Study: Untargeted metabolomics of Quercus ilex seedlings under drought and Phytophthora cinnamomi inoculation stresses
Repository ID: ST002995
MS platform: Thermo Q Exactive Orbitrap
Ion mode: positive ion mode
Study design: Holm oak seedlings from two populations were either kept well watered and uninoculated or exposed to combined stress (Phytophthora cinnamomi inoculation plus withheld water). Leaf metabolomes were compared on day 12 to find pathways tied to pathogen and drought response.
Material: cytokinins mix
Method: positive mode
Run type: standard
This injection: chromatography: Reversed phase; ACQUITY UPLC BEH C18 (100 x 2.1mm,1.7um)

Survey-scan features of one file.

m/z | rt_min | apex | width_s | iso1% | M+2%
87.9603 | 8.01 | 1.1e5 | 15 | - | -
183.1017 | 8.02 | 2.2e5 | 25 | - | -
455.2249 | 8.02 | 1.7e5 | 3 | - | -
98.9855 | 8.02 | 1.5e5 | 16 | - | -
105.9628 | 8.02 | 1.3e5 | 24 | - | -
172.1694 | 8.04 | 2.2e5 | 4 | - | -
109.0644 | 8.04 | 2.0e5 | 11 | - | -
171.0987 | 8.04 | 1.3e5 | 15 | - | -
169.0490 | 8.04 | 1.2e5 | 7 | - | -
269.1357 | 8.04 | 1.0e5 | 6 | - | -
173.0415 | 8.05 | 1.4e5 | 21 | - | -
171.0260 | 8.05 | 1.3e5 | 14 | - | -
287.1326 | 8.05 | 1.2e5 | 28 | - | -
270.9103 | 8.05 | 1.2e5 | 16 | - | -
217.1433 | 8.06 | 1.0e6 | 4 | - | -
130.0175 | 8.06 | 1.7e5 | 105 | - | -
203.1276 | 8.06 | 1.6e5 | 4 | - | -
94.0650 | 8.06 | 1.4e5 | 11 | - | -
80.9477 | 8.06 | 1.1e5 | 8 | - | -
403.1908 | 8.06 | 1.0e5 | 8 | - | -
130.9650 | 8.08 | 6.7e5 | 6 | - | -
249.1459 | 8.08 | 1.5e5 | 7 | - | -
97.0647 | 8.08 | 1.2e5 | 4 | - | -
183.0804 | 8.09 | 3.5e5 | 3 | - | -
139.0746 | 8.09 | 1.3e5 | 6 | - | -
121.0647 | 8.10 | 1.4e5 | 24 | - | -
209.0785 | 8.10 | 1.3e5 | 15 | - | -
107.0854 | 8.10 | 1.2e5 | 11 | - | -
209.1531 | 8.12 | 1.4e5 | 7 | - | -
136.0356 | 8.12 | 1.2e5 | 16 | - | -
281.0544 | 8.12 | 1.2e5 | 11 | - | -
159.0623 | 8.12 | 1.1e5 | 11 | - | -
160.0054 | 8.13 | 1.2e6 | 244 | - | -
183.1379 | 8.13 | 1.5e5 | 72 | - | -
100.9883 | 8.13 | 1.5e5 | 22 | - | -
340.8932 | 8.13 | 1.4e5 | 30 | - | -
173.9817 | 8.13 | 1.0e5 | 11 | - | -
217.0681 | 8.14 | 1.3e6 | 171 | - | -
262.1776 | 8.14 | 8.2e5 | 3 | - | -
139.9878 | 8.14 | 5.8e5 | 194 | - | -
140.9956 | 8.14 | 5.3e5 | 212 | - | -
215.1640 | 8.14 | 1.9e5 | 3 | - | -
267.1200 | 8.14 | 1.4e5 | 24 | - | -
414.2693 | 8.14 | 1.2e5 | 11 | - | -
295.1517 | 8.14 | 1.2e5 | 12 | - | -
130.9832 | 8.14 | 1.2e5 | 5 | - | -
193.0832 | 8.14 | 1.2e5 | 10 | - | -
130.0862 | 8.14 | 1.2e5 | 7 | - | -
116.9926 | 8.14 | 1.1e5 | 7 | - | -
100.9566 | 8.14 | 1.0e5 | 6 | - | -
397.1831 | 8.16 | 5.5e5 | 3 | - | -
155.0290 | 8.16 | 2.0e5 | 186 | - | -
167.1428 | 8.16 | 1.8e5 | 25 | - | -
165.9810 | 8.16 | 1.4e5 | 6 | - | -
127.0481 | 8.16 | 1.2e5 | 5 | - | -
86.9556 | 8.16 | 1.0e5 | 7 | - | -
263.0560 | 8.18 | 1.1e6 | 18 | - | -
271.1877 | 8.18 | 2.3e5 | 5 | - | -
180.0281 | 8.18 | 1.5e5 | 41 | - | -
143.0383 | 8.18 | 1.4e5 | 9 | - | -
193.1197 | 8.20 | 7.3e5 | 4 | - | -
209.1538 | 8.20 | 4.9e5 | 5 | - | -
153.1273 | 8.20 | 3.6e5 | 10 | - | -
171.1377 | 8.20 | 3.2e5 | 9 | - | -
141.9833 | 8.20 | 2.5e5 | 174 | - | -
207.1380 | 8.20 | 2.2e5 | 32 | - | -
109.0645 | 8.20 | 1.9e5 | 12 | - | -
143.0700 | 8.20 | 1.6e5 | 6 | - | -
214.9989 | 8.20 | 1.4e5 | 7 | - | -
97.0647 | 8.20 | 1.1e5 | 11 | - | -
115.1118 | 8.20 | 1.1e5 | 7 | - | -
348.9898 | 8.21 | 3.2e5 | 4 | - | -
350.9869 | 8.21 | 2.7e5 | 4 | - | -
327.0078 | 8.21 | 2.3e5 | 4 | - | -
235.1301 | 8.21 | 1.9e5 | 14 | - | -
179.1069 | 8.21 | 1.6e5 | 16 | - | -
213.1847 | 8.21 | 1.4e5 | 16 | - | -
105.9628 | 8.21 | 1.4e5 | 9 | - | -
183.1742 | 8.21 | 1.1e5 | 6 | - | -
251.9090 | 8.21 | 1.1e5 | 3 | - | -
201.0071 | 8.21 | 1.1e5 | 12 | - | -
215.1640 | 8.24 | 2.0e5 | 3 | - | -
127.1116 | 8.24 | 1.6e5 | 16 | - | -
277.1419 | 8.24 | 1.6e5 | 7 | - | -
298.9152 | 8.24 | 1.4e5 | 23 | - | -
96.9625 | 8.24 | 9.9e4 | 4 | - | -
317.1358 | 8.25 | 7.5e5 | 5 | - | -
223.0634 | 8.25 | 3.8e5 | 23 | - | -
172.1694 | 8.25 | 2.9e5 | 9 | - | -
221.1509 | 8.25 | 1.6e5 | 15 | - | -
264.0552 | 8.25 | 1.5e5 | 15 | - | -
139.0747 | 8.25 | 1.3e5 | 20 | - | -
98.9611 | 8.27 | 3.1e5 | 154 | - | -
143.0699 | 8.27 | 1.8e5 | 4 | - | -
149.0343 | 8.27 | 1.4e5 | 21 | - | -
283.2630 | 8.27 | 1.2e5 | 14 | - | -
163.0388 | 8.28 | 1.1e6 | 4 | - | -
237.1119 | 8.28 | 5.2e5 | 4 | - | -
277.0719 | 8.28 | 2.1e5 | 24 | - | -
185.9887 | 8.28 | 2.0e5 | 117 | - | -
173.0415 | 8.28 | 1.5e5 | 9 | - | -
373.2058 | 8.28 | 1.4e5 | 10 | - | -
269.1358 | 8.28 | 1.1e5 | 7 | - | -
298.9607 | 8.28 | 1.1e5 | 7 | - | -
174.1309 | 8.29 | 6.1e5 | 3 | - | -
121.1011 | 8.29 | 1.6e5 | 49 | - | -
267.1201 | 8.29 | 1.5e5 | 29 | - | -
294.8879 | 8.29 | 1.2e5 | 5 | - | -
209.0781 | 8.29 | 1.1e5 | 6 | - | -
128.0191 | 8.29 | 1.0e5 | 5 | - | -
181.1223 | 8.31 | 2.1e5 | 6 | - | -
111.0552 | 8.31 | 1.2e5 | 10 | - | -
241.1772 | 8.32 | 1.1e6 | 5 | - | -
116.9814 | 8.32 | 6.2e5 | 12 | - | -
263.1252 | 8.32 | 3.7e5 | 3 | - | -
147.9517 | 8.32 | 1.7e5 | 84 | - | -
99.0803 | 8.32 | 1.6e5 | 50 | - | -
182.9364 | 8.32 | 1.3e5 | 17 | - | -
181.1585 | 8.32 | 1.2e5 | 11 | - | -
129.9594 | 8.33 | 2.7e5 | 299 | - | -
109.0645 | 8.33 | 1.9e5 | 7 | - | -
219.0260 | 8.33 | 1.5e5 | 51 | - | -
137.0597 | 8.33 | 1.4e5 | 52 | - | -
270.9102 | 8.33 | 1.3e5 | 10 | - | -
193.0832 | 8.33 | 1.1e5 | 12 | - | -
155.1429 | 8.35 | 1.4e5 | 3 | - | -
124.0756 | 8.35 | 1.2e5 | 6 | - | -
133.0397 | 8.36 | 1.1e5 | 23 | - | -
235.1300 | 8.36 | 1.1e5 | 3 | - | -
249.1822 | 8.37 | 6.3e5 | 4 | - | -
282.2038 | 8.37 | 6.1e5 | 4 | - | -
269.1721 | 8.37 | 3.9e5 | 5 | - | -
227.2003 | 8.37 | 3.9e5 | 4 | - | -
187.1326 | 8.37 | 3.7e5 | 6 | - | -
201.1483 | 8.37 | 3.3e5 | 6 | - | -
137.1323 | 8.37 | 3.2e5 | 7 | - | -
183.0267 | 8.37 | 1.4e5 | 26 | - | -
278.9227 | 8.37 | 1.3e5 | 11 | - | -
210.0970 | 8.37 | 1.2e5 | 10 | - | -
152.0706 | 8.37 | 1.2e5 | 5 | - | -
100.9566 | 8.37 | 1.2e5 | 11 | - | -
154.0460 | 8.37 | 1.1e5 | 6 | - | -
144.0655 | 8.37 | 1.1e5 | 10 | - | -
116.9819 | 8.39 | 6.0e5 | 18 | - | -
201.1847 | 8.39 | 2.5e5 | 19 | - | -
143.0700 | 8.40 | 1.5e5 | 6 | - | -
175.0601 | 8.40 | 1.2e5 | 5 | - | -
131.9908 | 8.40 | 1.1e5 | 16 | - | -
309.2033 | 8.41 | 1.4e6 | 5 | - | -
170.0962 | 8.41 | 9.4e5 | 6 | - | -
277.1781 | 8.41 | 6.1e5 | 8 | - | -
120.0195 | 8.41 | 1.2e5 | 15 | - | -
130.9650 | 8.43 | 7.2e5 | 84 | - | -
253.1770 | 8.43 | 6.2e5 | 9 | - | -
205.1584 | 8.43 | 2.1e5 | 3 | - | -
255.1928 | 8.43 | 1.8e5 | 3 | - | -
245.1511 | 8.43 | 1.6e5 | 4 | - | -
136.0357 | 8.43 | 1.4e5 | 6 | - | -
97.9912 | 8.43 | 1.1e5 | 5 | - | -
227.1640 | 8.44 | 4.2e5 | 3 | - | -
119.0854 | 8.44 | 1.2e5 | 20 | - | -
141.0908 | 8.45 | 7.0e5 | 5 | - | -
227.1266 | 8.45 | 2.4e5 | 6 | - | -
185.1534 | 8.45 | 2.2e5 | 29 | - | -
116.9480 | 8.45 | 1.5e5 | 46 | - | -
127.0477 | 8.45 | 1.3e5 | 18 | - | -
251.1252 | 8.45 | 1.3e5 | 12 | - | -
149.0024 | 8.47 | 8.0e5 | 61 | - | -
74.0599 | 8.47 | 7.9e5 | 266 | - | -
149.8764 | 8.47 | 3.4e5 | 49 | - | -
178.9807 | 8.47 | 1.8e5 | 92 | - | -
114.0399 | 8.47 | 1.7e5 | 106 | - | -
183.1741 | 8.47 | 1.3e5 | 24 | - | -
232.9172 | 8.47 | 1.2e5 | 7 | - | -
192.1380 | 8.47 | 1.1e5 | 4 | - | -
317.1721 | 8.48 | 1.3e6 | 3 | - | -
117.5868 | 8.48 | 3.1e5 | 50 | - | -
295.1890 | 8.48 | 2.3e5 | 7 | - | -
201.0368 | 8.48 | 1.3e5 | 33 | - | -
107.0011 | 8.48 | 1.3e5 | 4 | - | -
415.2523 | 8.50 | 6.8e5 | 4 | - | -
225.1820 | 8.50 | 5.9e5 | 3 | - | -
173.0414 | 8.50 | 1.5e5 | 10 | - | -
120.9944 | 8.50 | 1.4e5 | 12 | - | -
269.1357 | 8.50 | 1.4e5 | 9 | - | -
159.9821 | 8.51 | 4.0e5 | 186 | - | -
182.9363 | 8.51 | 1.3e5 | 5 | - | -
294.8878 | 8.51 | 1.3e5 | 6 | - | -
141.0499 | 8.51 | 1.2e5 | 7 | - | -
227.1613 | 8.52 | 7.0e5 | 4 | - | -
295.1516 | 8.52 | 1.4e5 | 6 | - | -
139.0750 | 8.52 | 1.2e5 | 12 | - | -
109.0645 | 8.54 | 3.6e5 | 5 | - | -
149.0596 | 8.54 | 2.2e5 | 10 | - | -
209.1530 | 8.54 | 1.7e5 | 16 | - | -
242.8730 | 8.54 | 1.4e5 | 7 | - | -
183.1016 | 8.54 | 1.3e5 | 6 | - | -
131.0702 | 8.54 | 1.3e5 | 8 | - | -
209.0780 | 8.54 | 1.3e5 | 6 | - | -
531.3110 | 8.55 | 2.3e5 | 6 | - | -
